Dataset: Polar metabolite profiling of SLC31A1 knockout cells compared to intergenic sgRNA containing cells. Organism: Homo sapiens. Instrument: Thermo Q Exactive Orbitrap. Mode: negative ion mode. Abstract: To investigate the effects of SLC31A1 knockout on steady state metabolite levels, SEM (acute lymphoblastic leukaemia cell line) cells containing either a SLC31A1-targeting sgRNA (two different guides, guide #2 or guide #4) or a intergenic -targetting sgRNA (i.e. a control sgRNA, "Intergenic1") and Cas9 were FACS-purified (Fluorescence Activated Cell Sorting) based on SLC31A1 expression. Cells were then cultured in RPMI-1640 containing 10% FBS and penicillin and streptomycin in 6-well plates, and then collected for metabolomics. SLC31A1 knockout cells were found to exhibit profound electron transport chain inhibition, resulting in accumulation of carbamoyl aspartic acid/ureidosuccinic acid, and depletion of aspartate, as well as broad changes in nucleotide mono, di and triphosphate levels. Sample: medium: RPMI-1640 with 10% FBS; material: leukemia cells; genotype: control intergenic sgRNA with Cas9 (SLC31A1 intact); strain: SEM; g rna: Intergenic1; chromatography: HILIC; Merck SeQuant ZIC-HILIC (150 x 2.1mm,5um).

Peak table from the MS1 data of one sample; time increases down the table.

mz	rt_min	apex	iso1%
127.015	5.78	5.0e5	-
246.984	5.78	3.5e5	-
566.978	5.80	1.5e6	-
795.941	5.80	5.8e5	-
123.986	5.80	5.6e5	-
124.987	5.80	4.9e5	-
200.013	5.80	4.0e5	-
307.125	5.80	3.4e5	-
151.981	5.82	1.9e6	-
154.996	5.82	6.7e5	-
299.041	5.82	4.2e5	-
76.970	5.84	7.0e5	-
106.996	5.86	1.6e6	-
174.984	5.86	5.6e5	-
230.995	5.86	3.5e5	-
323.981	5.88	4.1e5	-
172.022	5.88	3.7e5	-
812.923	5.90	2.3e6	-
71.014	5.90	6.3e5	-
336.065	5.90	5.2e5	-
182.995	5.90	3.6e5	-
232.986	5.90	3.2e5	-
394.743	5.92	4.9e5	-
163.113	5.92	3.1e5	-
270.062	5.94	1.0e6	-
84.332	5.94	3.9e5	-
451.089	5.94	3.9e5	-
169.062	5.94	3.2e5	-
98.025	5.95	2.3e6	-
101.024	5.95	1.6e6	-
128.035	5.95	1.4e6	-
625.951	5.95	1.4e6	48
303.053	5.95	1.1e6	-
73.029	5.95	7.2e5	-
307.084	5.95	5.8e5	-
94.996	5.95	3.1e5	-
315.036	5.95	2.8e5	-
164.018	5.95	2.4e5	-
247.063	5.97	1.6e6	-
395.185	5.97	9.2e5	-
125.024	5.97	6.8e5	-
395.023	5.97	6.8e5	-
277.943	5.97	5.0e5	-
156.996	5.97	4.9e5	-
155.035	5.97	4.2e5	-
246.067	5.97	4.1e5	-
116.035	5.97	2.8e5	-
106.996	5.99	1.3e6	-
87.996	5.99	9.3e5	-
173.045	5.99	5.5e5	-
395.052	5.99	5.1e5	-
123.009	5.99	3.8e5	-
553.002	5.99	3.7e5	-
493.099	5.99	3.5e5	-
149.045	5.99	3.3e5	-
149.997	5.99	3.0e5	-
147.020	5.99	2.2e5	-
154.014	6.01	2.1e6	-
394.762	6.01	1.3e6	-
306.967	6.01	1.1e6	-
395.941	6.01	9.8e5	-
117.019	6.01	7.5e5	-
95.980	6.01	5.3e5	-
394.885	6.01	4.5e5	-
125.002	6.01	2.8e5	-
108.003	6.03	4.8e5	-
179.995	6.05	3.9e5	-
237.124	6.07	5.2e5	-
229.083	6.07	5.2e5	-
396.934	6.07	4.6e5	-
320.068	6.07	4.6e5	-
220.179	6.07	4.3e5	-
319.067	6.07	2.7e5	-
428.932	6.09	4.2e5	-
155.976	6.09	2.8e5	-
87.997	6.11	9.6e5	-
214.986	6.11	2.7e5	-
126.968	6.11	2.5e5	-
286.919	6.13	1.6e6	-
197.991	6.16	4.3e5	-
112.987	6.16	2.1e5	-
151.981	6.18	1.2e6	-
813.926	6.18	8.5e5	-
161.009	6.18	3.0e5	-
126.020	6.18	2.3e5	-
154.015	6.20	2.3e6	9
322.067	6.20	3.1e5	-
246.023	6.20	2.6e5	-
197.912	6.20	1.9e5	-
135.971	6.24	3.4e5	-
88.107	6.24	3.1e5	-
106.996	6.26	9.2e5	-
814.922	6.26	5.9e5	-
154.963	6.26	5.8e5	-
303.053	6.26	3.3e5	-
290.990	6.26	2.4e5	-
330.055	6.26	1.8e5	-
320.068	6.28	6.1e5	-
157.123	6.28	5.1e5	-
113.024	6.28	4.6e5	-
108.003	6.28	4.2e5	-
394.915	6.28	4.0e5	-
451.090	6.28	3.0e5	-
131.035	6.28	2.8e5	-
321.064	6.30	2.2e6	-
171.139	6.30	3.5e5	-
310.978	6.30	3.1e5	-
394.885	6.30	3.0e5	-
239.020	6.30	2.0e5	-
195.077	6.30	1.9e5	-
139.994	6.30	1.8e5	-
82.030	6.32	6.3e5	-
203.083	6.32	4.5e5	-
148.044	6.32	2.1e5	-
149.045	6.32	1.8e5	-
100.040	6.36	7.5e5	-
154.058	6.36	7.1e5	-
394.923	6.36	6.9e5	-
288.917	6.36	6.8e5	-
88.107	6.36	2.5e5	-
335.079	6.36	2.4e5	-
182.995	6.36	2.3e5	-
606.053	6.36	2.2e5	-
146.046	6.36	1.8e5	-
87.885	6.38	2.2e6	-
201.088	6.38	1.3e6	-
395.022	6.38	3.1e5	-
399.961	6.38	1.8e5	-
834.904	6.39	4.5e5	-
123.056	6.39	1.7e5	-
309.993	6.39	1.7e5	-
111.009	6.41	9.8e5	-
108.003	6.41	3.2e5	-
776.962	6.41	2.5e5	-
294.179	6.41	1.9e5	-
155.010	6.43	1.0e6	-
197.995	6.43	3.7e5	-
775.953	6.43	2.1e5	-
627.949	6.43	2.0e5	-
671.015	6.43	1.7e5	-
141.019	6.45	5.0e5	-
461.903	6.45	2.0e5	-
95.980	6.45	1.9e5	-
537.009	6.47	4.0e5	-
197.996	6.47	3.4e5	-
417.950	6.47	2.0e5	-
199.170	6.47	1.8e5	-
394.986	6.49	2.0e6	-
159.030	6.49	1.4e6	-
111.020	6.49	2.7e5	-
143.108	6.51	4.6e5	-
293.068	6.51	2.1e5	-
148.994	6.53	1.3e6	-
701.028	6.53	2.0e5	-
372.958	6.55	2.8e5	-
138.002	6.57	1.5e6	-
238.036	6.57	2.6e5	-
458.902	6.59	1.4e6	17
106.996	6.59	6.4e5	-
280.104	6.61	3.3e5	-
115.076	6.61	2.5e5	-
139.051	6.62	1.4e6	10
157.062	6.62	1.2e6	9
416.947	6.62	8.2e5	-
394.923	6.62	3.2e5	-
197.977	6.62	2.6e5	-
185.987	6.62	1.7e5	-
197.990	6.64	3.8e5	-
568.982	6.68	7.6e5	-
463.072	6.68	3.0e5	-
99.008	6.70	2.2e5	-
689.027	6.72	6.0e5	29
293.058	6.72	2.7e5	-
138.986	6.74	1.3e6	-
197.977	6.76	2.5e5	-
227.067	6.76	2.4e5	-
427.957	6.76	2.0e5	-
395.171	6.78	4.6e5	-
173.001	6.78	3.7e5	-
270.101	6.78	2.6e5	-
397.025	6.80	3.6e5	-
475.002	6.80	3.5e5	-
108.003	6.82	1.8e5	-
87.009	6.84	4.6e5	-
394.758	6.84	3.6e5	-
395.181	6.84	3.0e5	-
344.976	6.85	3.4e5	-
359.023	6.85	2.8e5	-
350.078	6.85	2.1e5	-
327.057	6.87	1.3e6	9
351.074	6.87	8.8e5	-
206.067	6.87	6.7e5	-
446.990	6.87	6.4e5	-
330.083	6.87	2.9e5	-
288.053	6.87	2.5e5	-
334.047	6.89	1.7e6	-
760.969	6.89	6.1e5	-
345.027	6.89	5.9e5	-
403.088	6.89	5.4e5	-
378.085	6.89	2.8e5	-
184.062	6.89	2.4e5	-
388.089	6.89	2.2e5	-
752.976	6.91	6.5e5	45
539.006	6.91	5.4e5	-
782.950	6.91	4.9e5	41
307.048	6.91	4.1e5	-
276.072	6.91	3.7e5	-
266.998	6.91	3.3e5	-
373.059	6.91	3.2e5	-
154.996	6.91	2.9e5	-
172.949	6.91	2.8e5	-
312.073	6.91	2.3e5	-
433.098	6.91	2.0e5	-
434.128	6.91	1.9e5	-
345.083	6.91	1.7e5	-
215.056	6.93	1.7e6	-
434.063	6.93	9.2e5	-
117.019	6.93	7.9e5	-
257.030	6.93	4.6e5	-
85.029	6.93	3.9e5	-
246.062	6.93	3.3e5	-
304.067	6.93	3.3e5	-
269.078	6.93	3.0e5	-
288.072	6.93	2.6e5	-
445.079	6.93	2.2e5	-
375.074	6.93	2.2e5	-
405.084	6.93	2.0e5	-
313.057	6.95	2.2e6	15
101.024	6.95	1.9e6	-
273.061	6.95	1.3e6	-
379.069	6.95	1.2e6	-
271.046	6.95	9.5e5	-
730.992	6.95	9.4e5	36
347.062	6.95	9.4e5	27
228.051	6.95	8.6e5	-
361.078	6.95	8.5e5	-
377.072	6.95	7.7e5	-
167.005	6.95	7.2e5	-
234.062	6.95	6.6e5	-
203.056	6.95	6.5e5	-
122.007	6.95	6.0e5	-
433.079	6.95	5.0e5	-
176.056	6.95	4.6e5	-
91.249	6.95	4.3e5	-
242.067	6.95	4.2e5	-
164.035	6.95	3.8e5	-
373.078	6.95	3.7e5	-
659.015	6.95	3.6e5	-
403.069	6.95	3.6e5	-
157.051	6.95	3.6e5	-
224.056	6.95	3.2e5	-
761.971	6.95	3.0e5	-
535.074	6.95	3.0e5	-
264.072	6.95	2.8e5	-
240.051	6.95	2.8e5	-
333.063	6.95	2.7e5	-
415.089	6.95	2.7e5	-
153.031	6.95	2.5e5	-
318.083	6.95	2.4e5	-
218.067	6.95	2.4e5	-
475.090	6.95	2.3e5	-
387.075	6.95	2.2e5	-
284.078	6.95	2.2e5	-
407.083	6.95	2.1e5	-
134.049	6.95	1.9e5	-
251.077	6.95	1.8e5	-
774.962	6.95	1.8e5	-
199.072	6.95	1.7e5	-
219.051	6.97	2.4e6	-
391.069	6.97	1.8e6	14
465.069	6.97	1.8e6	15
241.020	6.97	1.4e6	-
259.046	6.97	1.4e6	-
261.042	6.97	1.3e6	-
290.057	6.97	9.7e5	-
150.002	6.97	9.7e5	-
507.079	6.97	8.2e5	-
108.045	6.97	7.6e5	-
83.014	6.97	7.3e5	-
292.011	6.97	7.1e5	-
169.014	6.97	6.7e5	-
333.083	6.97	6.3e5	-
389.073	6.97	6.3e5	-
364.057	6.97	6.0e5	-
221.067	6.97	6.0e5	-
390.073	6.97	5.2e5	-
333.046	6.97	4.8e5	-
315.072	6.97	4.8e5	-
464.072	6.97	4.3e5	-
245.067	6.97	4.2e5	-
141.031	6.97	4.2e5	-
123.015	6.97	4.0e5	-
279.072	6.97	4.0e5	-
246.067	6.97	4.0e5	-
407.064	6.97	3.5e5	-
300.073	6.97	3.5e5	-
275.077	6.97	3.4e5	-
275.058	6.97	3.4e5	-
183.041	6.97	3.4e5	-
286.057	6.97	3.4e5	-
115.040	6.97	3.3e5	-
386.973	6.97	3.3e5	-
368.982	6.97	3.2e5	-
389.053	6.97	3.1e5	-
216.051	6.97	2.9e5	-
347.080	6.97	2.8e5	-
116.035	6.97	2.7e5	-
126.020	6.97	2.6e5	-
226.036	6.97	2.6e5	-
302.052	6.97	2.3e5	-
255.062	6.97	2.3e5	-
503.084	6.97	2.2e5	-
401.073	6.97	2.1e5	-
233.067	6.97	2.1e5	-
327.036	6.97	2.0e5	-
315.036	6.97	1.9e5	-
103.040	6.97	1.8e5	-
563.107	6.97	1.8e5	-
185.057	6.97	1.8e5	-
136.040	6.97	1.8e5	-
321.064	6.99	2.3e6	-
87.009	6.99	2.2e6	-
247.063	6.99	2.1e6	-
171.030	6.99	1.8e6	-
291.036	6.99	1.6e6	13
329.052	6.99	1.5e6	14
205.035	6.99	1.5e6	-
277.057	6.99	1.3e6	-
303.072	6.99	1.1e6	-
229.035	6.99	1.1e6	-
335.079	6.99	1.1e6	-
395.063	6.99	9.5e5	-
245.030	6.99	9.3e5	-
421.079	6.99	6.7e5	-
153.019	6.99	6.6e5	-
131.035	6.99	6.5e5	-
139.040	6.99	6.2e5	-
73.029	6.99	6.1e5	-
197.031	6.99	5.8e5	-
537.090	6.99	5.8e5	-
320.068	6.99	5.3e5	-
232.046	6.99	5.2e5	-
214.036	6.99	4.7e5	-
305.068	6.99	4.4e5	-
135.030	6.99	4.1e5	-
272.077	6.99	4.0e5	-
200.057	6.99	3.9e5	-
241.035	6.99	3.8e5	-
491.085	6.99	3.5e5	-
316.067	6.99	3.4e5	-
151.040	6.99	3.3e5	-
378.073	6.99	3.3e5	-
185.046	6.99	3.2e5	-
268.046	6.99	3.2e5	-
153.992	6.99	3.1e5	-
449.075	6.99	3.1e5	-
393.085	6.99	3.1e5	-
509.095	6.99	3.0e5	-
211.025	6.99	3.0e5	-
108.004	6.99	2.9e5	-
270.062	6.99	2.9e5	-
285.062	6.99	2.8e5	-
262.057	6.99	2.8e5	-
202.072	6.99	2.7e5	-
114.020	6.99	2.7e5	-
260.041	6.99	2.6e5	-
363.074	6.99	2.6e5	-
283.046	6.99	2.5e5	-
311.041	6.99	2.5e5	-
144.030	6.99	2.5e5	-
244.046	6.99	2.4e5	-
303.036	6.99	2.4e5	-
506.083	6.99	2.4e5	-
423.095	6.99	2.2e5	-
345.064	6.99	2.2e5	-
431.084	6.99	1.8e5	-
473.074	6.99	1.7e5	-
155.046	7.01	2.4e6	-
331.067	7.01	1.7e6	23
175.025	7.01	1.1e6	-
463.090	7.01	7.2e5	-
409.079	7.01	6.5e5	-
183.030	7.01	5.5e5	-
155.035	7.01	5.5e5	-
217.052	7.01	4.5e5	-
243.051	7.01	4.3e5	-
256.046	7.01	4.1e5	-
127.040	7.01	3.5e5	-
187.042	7.01	3.2e5	-
285.025	7.01	2.9e5	-
341.052	7.01	2.6e5	-
381.085	7.01	2.4e5	-
170.046	7.01	2.3e5	-
371.062	7.01	2.2e5	-
565.086	7.01	2.2e5	-
328.068	7.01	2.1e5	-
447.095	7.01	2.0e5	-
260.077	7.01	1.9e5	-
364.069	7.01	1.8e5	-
169.098	7.01	1.7e5	-
